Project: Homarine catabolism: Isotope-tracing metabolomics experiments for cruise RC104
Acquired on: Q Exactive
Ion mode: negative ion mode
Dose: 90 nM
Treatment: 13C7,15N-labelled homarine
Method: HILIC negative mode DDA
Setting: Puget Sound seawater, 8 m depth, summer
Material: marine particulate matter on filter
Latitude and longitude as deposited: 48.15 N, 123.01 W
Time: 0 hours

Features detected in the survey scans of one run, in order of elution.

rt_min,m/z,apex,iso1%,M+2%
18.82,301.924,1.2e4,-,-
18.86,264.943,2.1e4,-,-
18.86,157.010,1.9e4,-,-
18.86,340.916,1.6e4,-,-
18.86,348.880,1.4e4,-,-
18.86,319.386,1.2e4,-,-
18.89,211.279,3.6e4,-,-
18.89,253.924,1.2e4,-,-
18.89,251.921,1.2e4,-,-
18.91,318.886,1.6e4,-,-
18.91,276.942,1.3e4,-,-
18.93,73.016,1.2e4,-,-
18.93,271.900,1.2e4,-,-
18.93,228.933,1.2e4,-,-
18.95,94.003,3.4e4,-,-
18.95,254.912,2.4e4,-,-
18.95,157.011,1.8e4,-,-
18.95,199.170,1.7e4,-,-
18.95,115.014,1.7e4,-,-
18.95,88.003,1.1e4,-,-
18.97,237.124,1.6e4,-,-
19.00,154.959,1.6e4,-,-
19.00,275.945,1.2e4,-,-
19.03,158.955,1.7e4,-,-
19.03,310.898,1.7e4,-,-
19.03,311.398,1.2e4,-,-
19.05,208.949,3.5e4,-,-
19.05,103.998,1.3e4,-,-
19.05,274.909,1.2e4,-,-
19.08,117.045,1.9e4,-,-
19.08,176.082,1.7e4,-,-
19.08,159.030,1.6e4,-,-
19.08,153.029,1.4e4,-,-
19.08,157.997,1.2e4,-,-
19.10,121.028,2.5e4,-,-
19.10,157.010,1.6e4,-,-
19.10,185.082,1.5e4,-,-
19.10,137.054,1.3e4,-,-
19.10,115.029,1.3e4,-,-
19.10,169.051,1.3e4,-,-
19.10,301.924,1.3e4,-,-
19.12,61.115,8.1e4,-,-
19.12,211.279,3.6e4,-,-
19.12,151.050,2.9e4,-,-
19.12,274.945,2.3e4,-,-
19.12,146.054,1.6e4,-,-
19.12,148.062,1.4e4,-,-
19.12,143.914,1.2e4,-,-
19.12,200.057,1.2e4,-,-
19.15,107.037,2.7e4,-,-
19.15,174.078,1.6e4,-,-
19.15,158.035,1.3e4,-,-
19.15,94.040,1.2e4,-,-
19.17,61.036,3.2e4,-,-
19.17,212.132,3.0e4,-,-
19.17,256.423,1.5e4,-,-
19.17,262.912,1.5e4,-,-
19.17,253.924,1.3e4,-,-
19.19,61.017,8.4e4,-,-
19.19,193.072,2.4e4,-,-
19.19,255.923,1.6e4,-,-
19.19,122.071,1.6e4,-,-
19.19,156.040,1.6e4,-,-
19.19,125.071,1.3e4,-,-
19.19,85.039,1.3e4,-,-
19.19,195.947,1.2e4,-,-
19.21,113.034,4.7e4,-,-
19.21,179.057,2.2e4,-,-
19.21,84.044,1.3e4,-,-
19.21,208.941,1.2e4,-,-
19.23,257.947,1.9e4,-,-
19.23,61.006,1.2e4,-,-
19.25,211.279,3.9e4,-,-
19.25,232.964,1.2e4,-,-
19.27,61.998,2.5e4,-,-
19.27,225.089,2.2e4,-,-
19.27,249.966,1.9e4,-,-
19.27,203.057,1.5e4,-,-
19.27,147.055,1.2e4,-,-
19.34,121.028,2.8e4,-,-
19.36,230.967,2.7e4,-,-
19.36,221.943,1.6e4,-,-
19.36,230.104,1.4e4,-,-
19.36,256.922,1.4e4,-,-
19.38,208.949,3.5e4,-,-
19.38,212.018,3.2e4,-,-
19.38,205.072,2.4e4,-,-
19.38,135.019,1.8e4,-,-
19.38,126.018,1.5e4,-,-
19.38,162.030,1.4e4,-,-
19.38,85.003,1.2e4,-,-
19.40,121.028,2.8e4,-,-
19.40,88.003,1.3e4,-,-
19.42,138.913,2.6e4,-,-
19.42,174.078,1.8e4,-,-
19.42,99.055,1.6e4,-,-
19.45,230.954,1.7e4,-,-
19.45,199.062,1.5e4,-,-
19.45,245.913,1.3e4,-,-
19.45,106.048,1.3e4,-,-
19.45,157.010,1.2e4,-,-
19.45,169.051,1.2e4,-,-
19.47,212.132,3.1e4,-,-
19.47,141.066,1.6e4,-,-
19.47,225.089,1.6e4,-,-
19.47,271.900,1.5e4,-,-
19.47,61.003,1.3e4,-,-
19.47,155.045,1.3e4,-,-
19.47,153.983,1.2e4,-,-
19.47,242.423,1.2e4,-,-
19.49,173.103,3.8e4,-,-
19.49,212.236,2.4e4,-,-
19.49,146.096,1.6e4,-,-
19.49,212.025,1.3e4,-,-
19.49,296.897,1.2e4,-,-
19.51,162.077,1.7e4,-,-
19.51,118.003,1.7e4,-,-
19.51,189.041,1.4e4,-,-
19.51,243.100,1.4e4,-,-
19.51,226.073,1.3e4,-,-
19.53,318.886,1.7e4,-,-
19.53,96.044,1.2e4,-,-
19.55,75.007,5.2e4,-,-
19.55,187.930,2.0e4,-,-
19.55,157.011,1.6e4,-,-
19.55,148.062,1.4e4,-,-
19.58,262.413,1.5e4,-,-
19.58,92.959,1.2e4,-,-
19.62,61.115,6.8e4,-,-
19.62,158.955,1.8e4,-,-
19.62,264.910,1.7e4,-,-
19.62,255.100,1.3e4,-,-
19.62,235.121,1.2e4,-,-
19.62,276.942,1.2e4,-,-
19.65,121.028,2.8e4,-,-
19.65,254.913,1.8e4,-,-
19.66,66.008,6.6e4,-,-
19.66,79.029,1.8e4,-,-
19.66,255.923,1.7e4,-,-
19.66,172.051,1.6e4,-,-
19.66,137.071,1.2e4,-,-
19.69,261.913,2.6e4,-,-
19.69,76.003,2.1e4,-,-
19.69,177.041,1.7e4,-,-
19.69,125.071,1.6e4,-,-
19.69,200.093,1.5e4,-,-
19.69,155.035,1.1e4,-,-
19.71,211.279,5.2e4,-,-
19.71,296.897,1.2e4,-,-
19.73,220.944,1.7e4,-,-
19.73,194.969,1.6e4,-,-
19.75,184.007,1.7e4,-,-
19.77,83.993,1.2e4,-,-
19.79,61.017,6.9e4,-,-
19.79,94.003,2.9e4,-,-
19.79,264.412,1.8e4,-,-
19.79,149.035,1.6e4,-,-
19.79,92.959,1.2e4,-,-
19.79,322.918,1.2e4,-,-
19.79,61.009,1.1e4,-,-
19.81,121.028,2.8e4,-,-
19.81,160.953,1.8e4,-,-
19.81,212.025,1.6e4,-,-
19.81,212.123,1.4e4,-,-
19.84,61.998,2.4e4,-,-
19.84,249.966,1.5e4,-,-
19.86,258.944,2.4e4,-,-
19.86,318.886,1.8e4,-,-
19.88,251.423,1.5e4,-,-
19.88,208.941,1.4e4,-,-
19.88,206.162,1.4e4,-,-
19.88,165.018,1.2e4,-,-
19.88,166.951,1.2e4,-,-
19.90,164.082,1.6e4,-,-
19.90,168.077,1.3e4,-,-
19.92,208.949,3.3e4,-,-
19.92,121.028,2.4e4,-,-
19.92,115.014,1.3e4,-,-
19.92,137.054,1.2e4,-,-
19.92,162.030,1.2e4,-,-
19.94,65.997,5.3e4,-,-
19.94,135.066,2.1e4,-,-
19.94,179.941,1.6e4,-,-
19.94,168.040,1.3e4,-,-
19.94,72.992,1.3e4,-,-
19.97,157.010,1.3e4,-,-
19.97,256.921,1.2e4,-,-
19.99,311.897,1.5e4,-,-
19.99,125.071,1.3e4,-,-
19.99,242.933,1.2e4,-,-
20.01,115.029,1.5e4,-,-
20.01,112.050,1.4e4,-,-
20.03,274.945,2.0e4,-,-
20.03,154.959,1.6e4,-,-
20.05,212.132,3.3e4,-,-
20.05,61.036,2.0e4,-,-
20.05,158.955,1.1e4,-,-
20.05,242.921,1.1e4,-,-
20.06,61.017,8.6e4,-,-
20.06,211.912,4.1e4,-,-
20.06,212.239,2.1e4,-,-
20.06,310.897,1.4e4,-,-
20.09,212.236,2.5e4,-,-
20.09,192.963,2.2e4,-,-
20.09,117.045,1.3e4,-,-
20.11,253.924,1.6e4,-,-
20.11,230.104,1.2e4,-,-
20.11,154.980,1.2e4,-,-
20.11,232.952,1.1e4,-,-
20.11,232.964,1.1e4,-,-
20.15,61.115,7.1e4,-,-
20.15,250.922,2.7e4,-,-
20.15,227.057,1.3e4,-,-
20.18,149.054,1.9e4,-,-
20.18,228.088,1.6e4,-,-
20.18,168.040,1.3e4,-,-
20.20,147.055,1.3e4,-,-
20.20,168.077,1.3e4,-,-
20.22,82.048,1.3e4,-,-
20.22,123.038,1.2e4,-,-
20.22,92.959,1.2e4,-,-
20.24,232.924,1.4e4,-,-
20.24,233.934,1.2e4,-,-
20.27,250.963,1.9e4,-,-
20.27,208.449,1.6e4,-,-
20.27,61.003,1.6e4,-,-
20.27,264.911,1.4e4,-,-
20.27,117.091,1.4e4,-,-
20.27,192.975,1.3e4,-,-
20.27,235.121,1.2e4,-,-
20.29,118.008,6.8e4,-,-
20.29,61.002,1.8e4,-,-
20.29,474.035,1.2e4,-,-
20.31,157.051,6.8e4,-,-
20.31,254.913,1.9e4,-,-
20.31,96.044,1.5e4,-,-
20.31,84.044,1.3e4,-,-
20.31,106.048,1.3e4,-,-
20.32,157.011,1.8e4,-,-
20.32,225.089,1.7e4,-,-
20.32,61.005,1.6e4,-,-
20.32,262.901,1.3e4,-,-
20.35,61.115,8.5e4,-,-
20.35,211.279,3.8e4,-,-
20.35,121.028,3.0e4,-,-
20.35,215.082,1.5e4,-,-
20.35,266.920,1.4e4,-,-
20.35,115.029,1.2e4,-,-
20.37,108.044,1.3e4,-,-
20.39,61.017,8.7e4,-,-
20.39,262.912,1.5e4,-,-
20.41,75.007,6.5e4,-,-
20.41,94.003,4.1e4,-,-
20.41,110.023,3.4e4,-,-
20.41,241.923,2.3e4,-,-
20.41,80.010,2.2e4,-,-
20.41,147.055,1.7e4,-,-
20.41,85.003,1.7e4,-,-
20.41,230.104,1.5e4,-,-
20.41,72.008,1.4e4,-,-
20.41,143.035,1.3e4,-,-
20.43,90.008,8.6e4,-,-
20.43,140.045,6.8e4,-,-
20.43,96.008,6.5e4,-,-
20.43,160.051,6.4e4,-,-
20.43,202.073,6.0e4,-,-
20.43,172.062,5.4e4,-,-
20.43,134.071,4.5e4,-,-
20.43,76.987,4.1e4,-,-
20.43,61.036,3.7e4,-,-
20.43,135.030,3.6e4,-,-
20.43,117.019,3.4e4,-,-
20.43,174.066,3.3e4,-,-
20.43,94.040,2.9e4,-,-
20.43,107.037,2.6e4,-,-
20.43,200.093,2.6e4,-,-
20.43,159.030,2.2e4,-,-
20.43,203.057,2.2e4,-,-
20.43,228.088,2.1e4,-,-
20.43,196.062,2.1e4,-,-
20.43,176.046,2.1e4,-,-
20.43,106.048,1.9e4,-,-
20.43,172.051,1.9e4,-,-
20.43,148.062,1.6e4,-,-
20.43,174.078,1.5e4,-,-
20.43,127.014,1.5e4,-,-
20.43,124.039,1.5e4,-,-
20.43,229.084,1.5e4,-,-
20.43,149.082,1.3e4,-,-
20.43,172.070,1.3e4,-,-
20.43,107.060,1.3e4,-,-
20.43,121.059,1.2e4,-,-
20.43,192.077,1.2e4,-,-
20.43,265.411,1.1e4,-,-
20.45,141.000,7.2e4,-,-
20.45,169.051,1.5e4,-,-
20.45,146.046,1.2e4,-,-
20.48,208.949,3.9e4,-,-
20.48,212.026,1.8e4,-,-
20.48,243.100,1.4e4,-,-
20.49,212.017,4.1e4,-,-
20.49,89.013,2.8e4,-,-
20.49,61.026,2.0e4,-,-
20.49,184.007,1.7e4,-,-
20.49,256.423,1.6e4,-,-
20.51,176.082,2.0e4,-,-
20.51,211.786,1.3e4,-,-
20.51,251.422,1.2e4,-,-
20.58,220.938,1.2e4,-,-
20.60,61.115,8.0e4,-,-
20.60,93.044,1.7e4,-,-
20.60,195.947,1.6e4,-,-
20.60,316.901,1.3e4,-,-
20.60,180.041,1.1e4,-,-
20.62,221.943,1.2e4,-,-
20.64,153.029,1.7e4,-,-
20.64,96.019,1.5e4,-,-
20.64,61.021,1.3e4,-,-
20.67,153.066,1.3e4,-,-
20.70,123.703,1.2e4,-,-
20.73,208.949,3.1e4,-,-
20.73,129.055,1.9e4,-,-
20.73,240.934,1.3e4,-,-
20.73,92.974,1.2e4,-,-
20.75,250.962,1.4e4,-,-
20.75,92.959,1.3e4,-,-
20.77,93.033,8.3e4,-,-
20.77,254.913,1.4e4,-,-
20.79,212.131,3.4e4,-,-
20.79,61.998,3.2e4,-,-
20.79,242.921,1.9e4,-,-
20.79,199.170,1.5e4,-,-
20.81,156.056,2.6e4,-,-
20.81,61.005,1.7e4,-,-
20.81,73.016,1.5e4,-,-
20.81,158.955,1.5e4,-,-
20.81,318.886,1.3e4,-,-
20.84,172.051,1.5e4,-,-
20.84,225.089,1.5e4,-,-
20.86,104.024,4.4e4,-,-
20.86,193.072,3.5e4,-,-
20.86,201.077,3.3e4,-,-
20.86,154.061,3.2e4,-,-
20.86,158.035,2.6e4,-,-
20.86,253.924,2.3e4,-,-
20.86,116.034,2.2e4,-,-
20.86,182.056,2.1e4,-,-
20.86,165.041,1.9e4,-,-
20.86,126.018,1.9e4,-,-
20.86,123.030,1.9e4,-,-
20.86,203.057,1.8e4,-,-
20.86,156.040,1.8e4,-,-
20.86,106.048,1.8e4,-,-
20.86,271.900,1.8e4,-,-
20.86,230.104,1.8e4,-,-
20.86,108.044,1.7e4,-,-
20.86,226.073,1.7e4,-,-
20.86,139.061,1.7e4,-,-
20.86,72.992,1.5e4,-,-
20.86,122.024,1.5e4,-,-
20.86,190.061,1.5e4,-,-
20.86,80.024,1.5e4,-,-
20.86,119.048,1.4e4,-,-
20.86,123.066,1.4e4,-,-
20.86,220.916,1.4e4,-,-
20.86,127.014,1.4e4,-,-
20.86,164.065,1.3e4,-,-
20.86,137.071,1.2e4,-,-
20.88,75.007,6.7e4,-,-
20.88,94.003,5.4e4,-,-
20.88,293.176,1.7e4,-,-
20.88,274.944,1.4e4,-,-
20.88,266.920,1.4e4,-,-
20.91,61.003,1.6e4,-,-
20.91,207.948,1.2e4,-,-
20.91,276.942,1.1e4,-,-
20.93,192.077,1.9e4,-,-
20.93,151.070,1.7e4,-,-
20.95,232.083,1.7e4,-,-
20.95,255.100,1.3e4,-,-
20.95,311.896,1.2e4,-,-
20.97,217.072,1.9e4,-,-
20.97,196.062,1.8e4,-,-
20.97,164.057,1.6e4,-,-
20.97,311.398,1.3e4,-,-
20.97,154.086,1.3e4,-,-
20.99,186.078,6.3e4,-,-
20.99,79.029,2.2e4,-,-
20.99,157.010,1.7e4,-,-
20.99,102.018,1.4e4,-,-
20.99,153.029,1.4e4,-,-
20.99,290.922,1.3e4,-,-
21.01,211.279,4.9e4,-,-
21.01,316.901,1.2e4,-,-
21.01,199.938,1.1e4,-,-
21.03,61.017,6.9e4,-,-
21.03,228.933,1.5e4,-,-
21.07,157.010,1.4e4,-,-
21.07,264.910,1.2e4,-,-
21.09,61.036,3.8e4,-,-
